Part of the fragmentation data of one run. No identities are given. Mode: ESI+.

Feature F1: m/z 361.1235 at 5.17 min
-----
70.8801: 241
107.0456: 241
118.0598: 251
120.0905: 256
146.0665: 251
147.0435: 659
151.0662: 266
158.9763: 905
160.0570: 271
160.9725: 999
161.0831: 241
164.0696: 285
177.0781: 920
188.9696: 266
190.0844: 571
190.9712: 305
203.0949: 773
206.0753: 246
215.0914: 413
216.1918: 300
245.1354: 246
246.1276: 276
247.1371: 384
256.0032: 369
259.1345: 266
271.1516: 310
291.1080: 256
335.1036: 251
-----

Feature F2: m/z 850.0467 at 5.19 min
-----
140.0041: 132
154.9982: 121
164.9865: 178
172.9283: 115
240.0029: 123
245.9265: 129
317.9356: 123
319.9546: 126
339.3801: 115
393.2180: 123
399.2359: 123
429.9493: 118
431.9377: 285
436.0623: 137
437.1752: 115
460.9714: 115
466.1823: 118
470.7011: 129
501.0078: 118
523.9554: 159
543.9561: 162
558.6797: 151
563.9706: 239
655.9896: 118
675.9737: 209
683.7487: 132
808.0011: 999
809.0234: 447
-----

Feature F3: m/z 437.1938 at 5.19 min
-----
93.0293: 304
127.0055: 224
151.0663: 319
173.2216: 362
188.0978: 427
195.0589: 333
213.1184: 326
221.1155: 275
230.0895: 195
231.1020: 297
242.1104: 210
253.0456: 210
253.1691: 239
257.1463: 478
267.0445: 319
272.0636: 369
282.2422: 224
303.1147: 253
323.1131: 210
327.0821: 326
329.9825: 246
339.1565: 253
357.1967: 261
363.2786: 232
375.1646: 348
392.2122: 369
395.1543: 268
437.1885: 999
-----

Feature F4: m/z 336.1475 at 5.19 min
-----
94.0650: 217
120.0456: 294
120.0773: 398
121.0489: 338
125.0150: 999
127.0127: 615
130.0614: 274
132.0498: 200
133.0833: 294
144.0811: 294
145.0840: 230
146.0969: 478
153.0092: 281
155.0116: 261
161.0816: 197
169.0782: 652
173.1116: 247
175.0920: 508
187.0608: 358
188.0677: 284
189.0771: 361
201.0747: 291
203.0934: 909
204.0893: 261
205.1066: 261
215.0980: 371
222.0421: 468
322.1693: 234
-----

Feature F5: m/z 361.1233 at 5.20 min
-----
102.0474: 328
103.0562: 446
118.0637: 370
135.0710: 467
147.0853: 295
148.0782: 328
158.9796: 392
160.9727: 693
161.0647: 311
163.0753: 569
168.0844: 328
173.0828: 317
174.0703: 467
182.0780: 607
188.9666: 403
189.0782: 392
189.9750: 295
191.0928: 295
193.0405: 365
197.0934: 317
202.0836: 457
203.0901: 999
228.9919: 295
233.0918: 295
256.0034: 542
257.0091: 306
257.9986: 790
332.1611: 311
-----

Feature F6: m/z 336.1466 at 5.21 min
-----
106.0630: 222
117.0575: 222
119.0697: 253
120.0807: 578
121.0512: 287
125.0149: 793
127.0117: 245
130.0677: 250
131.0679: 245
132.0838: 573
143.0776: 209
145.0843: 266
146.0962: 354
153.0081: 320
161.0683: 219
162.0923: 227
169.0781: 509
174.0921: 552
175.0931: 269
187.0608: 230
189.0757: 488
203.0916: 999
204.1039: 330
205.1091: 253
222.0420: 449
222.0683: 209
230.1067: 302
321.1642: 227
-----

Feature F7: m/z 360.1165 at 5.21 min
-----
106.0674: 153
118.0645: 194
119.0742: 315
122.0579: 199
130.0635: 180
131.0494: 185
131.0679: 135
146.0945: 160
158.9767: 999
160.0766: 313
160.9733: 594
161.0580: 208
161.0785: 215
174.0668: 223
176.0692: 180
182.0856: 181
186.9669: 171
189.0760: 882
201.0776: 165
202.0833: 186
203.0566: 162
203.0918: 787
204.0969: 155
231.0868: 404
256.0033: 487
257.9998: 140
322.1280: 182
350.1284: 147
-----

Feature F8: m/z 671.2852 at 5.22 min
-----
134.0701: 155
135.0732: 147
146.0618: 202
146.0937: 221
155.0057: 221
172.1205: 168
173.0907: 158
174.0910: 263
175.0601: 152
215.0970: 263
222.0436: 376
224.0401: 200
225.0604: 152
271.1540: 289
280.0663: 158
330.0223: 142
336.1559: 160
348.1793: 171
376.1780: 373
377.1802: 202
392.2061: 999
404.2360: 208
432.2365: 502
433.2307: 160
437.1894: 408
451.2583: 184
554.1353: 142
671.2801: 439
-----

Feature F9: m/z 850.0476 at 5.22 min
-----
92.0281: 23
108.8629: 21
126.0920: 27
169.0479: 25
173.9926: 24
178.9872: 23
207.2265: 21
222.1259: 23
228.9437: 28
243.9535: 21
334.0153: 22
336.0481: 24
344.1598: 20
368.0628: 23
385.9504: 24
437.1915: 999
438.1962: 318
438.2896: 22
439.1985: 97
471.0251: 22
498.0008: 20
543.9664: 22
552.0009: 20
563.9714: 36
675.9675: 51
678.9794: 23
808.0003: 298
809.0015: 37
-----

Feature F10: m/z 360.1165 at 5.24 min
-----
102.0513: 188
105.0613: 169
136.0750: 204
146.0657: 227
147.0797: 181
148.0770: 267
158.9761: 901
159.9808: 211
160.0761: 313
160.9740: 826
162.9690: 319
174.0604: 282
174.0967: 363
176.0713: 225
182.0833: 206
186.9726: 392
188.0721: 232
189.0779: 999
190.0819: 344
196.0808: 196
201.0752: 411
203.0525: 167
203.0905: 997
220.0935: 161
231.0861: 584
256.0030: 649
257.9992: 290
322.1293: 436
-----

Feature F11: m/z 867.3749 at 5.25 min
-----
133.9850: 132
189.9340: 135
222.0964: 150
234.1621: 150
235.8524: 168
237.1073: 150
243.1057: 154
249.0754: 161
264.8926: 139
337.9957: 165
363.0778: 161
374.1400: 139
437.1805: 304
453.1661: 999
453.2187: 161
454.1612: 410
455.1492: 146
456.1522: 157
461.5445: 165
576.0308: 146
633.9576: 150
649.3495: 216
657.8062: 143
659.0983: 139
715.9976: 135
731.9724: 165
803.3101: 154
811.3461: 139
-----

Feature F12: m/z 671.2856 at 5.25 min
-----
119.0872: 442
144.0793: 473
179.1205: 473
216.0603: 379
249.1225: 473
257.1656: 347
283.0052: 452
289.0269: 358
296.1559: 368
315.0430: 410
321.1592: 337
346.7531: 358
369.1482: 410
378.2204: 494
385.1612: 547
392.2140: 421
395.1862: 494
400.0399: 347
430.8993: 431
437.1883: 999
438.1977: 936
439.1947: 358
499.1610: 421
576.2650: 442
579.3556: 452
588.7785: 494
644.1512: 410
652.4164: 526
-----

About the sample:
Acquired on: maXis
Run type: standard
Dose: 10 µM
Extract: methanol
Study: NIH Pharmacologically Active Library
Accession: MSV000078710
